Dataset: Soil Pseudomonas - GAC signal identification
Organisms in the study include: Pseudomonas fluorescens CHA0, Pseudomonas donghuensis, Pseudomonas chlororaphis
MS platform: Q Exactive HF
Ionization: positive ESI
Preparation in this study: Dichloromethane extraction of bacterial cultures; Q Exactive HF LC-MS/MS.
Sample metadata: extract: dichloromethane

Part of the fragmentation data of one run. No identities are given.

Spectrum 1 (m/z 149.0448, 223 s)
52.0619, 87
65.0391, 125
73.0473, 427
75.0266, 322
91.0579, 999
93.0371, 478
95.0861, 85
121.0287, 496
121.0387, 119
149.0451, 494

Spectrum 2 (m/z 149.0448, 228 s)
65.0393, 312
73.0473, 268
75.0268, 139
85.1157, 83
89.8640, 95
91.0579, 794
93.0368, 280
121.0285, 999
121.0388, 134
149.0438, 429

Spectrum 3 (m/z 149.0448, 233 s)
73.0471, 344
75.0264, 174
91.0578, 999
93.0367, 350
93.0701, 147
115.9699, 112
121.0287, 404
121.0390, 91
149.0446, 625

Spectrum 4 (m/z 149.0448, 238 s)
65.0391, 179
73.0470, 349
75.0266, 248
89.8607, 105
91.0578, 999
93.0368, 411
121.0287, 429
121.0380, 96
149.0448, 465

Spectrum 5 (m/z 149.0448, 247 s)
51.8946, 111
55.9972, 119
56.0346, 150
65.0393, 166
73.0473, 426
75.0267, 310
91.0577, 999
93.0368, 464
107.9859, 126
121.0285, 444
149.0451, 576

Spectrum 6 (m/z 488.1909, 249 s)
75.9904, 60
77.9805, 50
96.0863, 61
121.0649, 471
188.1065, 101
205.0490, 140
206.1174, 338
220.8475, 218
223.0596, 553
266.1384, 999
379.0551, 60
438.1467, 58
466.3160, 60

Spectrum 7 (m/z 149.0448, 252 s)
65.0391, 324
73.0474, 190
75.0266, 130
91.0578, 520
93.0369, 171
107.0864, 58
111.0440, 111
121.0286, 999
121.0395, 194
149.0436, 276

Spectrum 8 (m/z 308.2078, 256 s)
84.0567, 16
136.0525, 16
169.0719, 16
195.0749, 390
195.0950, 16
196.1806, 999
225.1601, 16
234.2806, 13
264.1704, 164
308.2076, 241

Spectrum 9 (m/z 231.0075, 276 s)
155.0604, 22
156.0680, 675
157.0760, 12
158.0749, 22
166.0230, 123
175.0152, 18
193.0338, 999
194.0416, 472
195.0407, 16
231.0075, 400

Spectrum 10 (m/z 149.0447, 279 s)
65.0391, 206
73.0473, 481
75.0267, 343
91.0579, 999
93.0374, 571
93.0703, 172
105.9856, 123
115.9697, 151
121.0289, 571
121.8861, 104
149.0448, 669

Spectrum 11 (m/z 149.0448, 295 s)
73.0471, 389
75.0264, 258
79.0547, 97
91.0578, 999
93.0368, 322
121.0284, 448
133.8682, 104
149.0447, 487

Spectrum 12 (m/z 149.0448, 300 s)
65.0391, 179
69.0468, 132
73.0473, 427
75.0266, 284
91.0578, 999
93.0368, 463
114.1095, 140
121.0284, 468
121.0386, 139
149.0443, 703
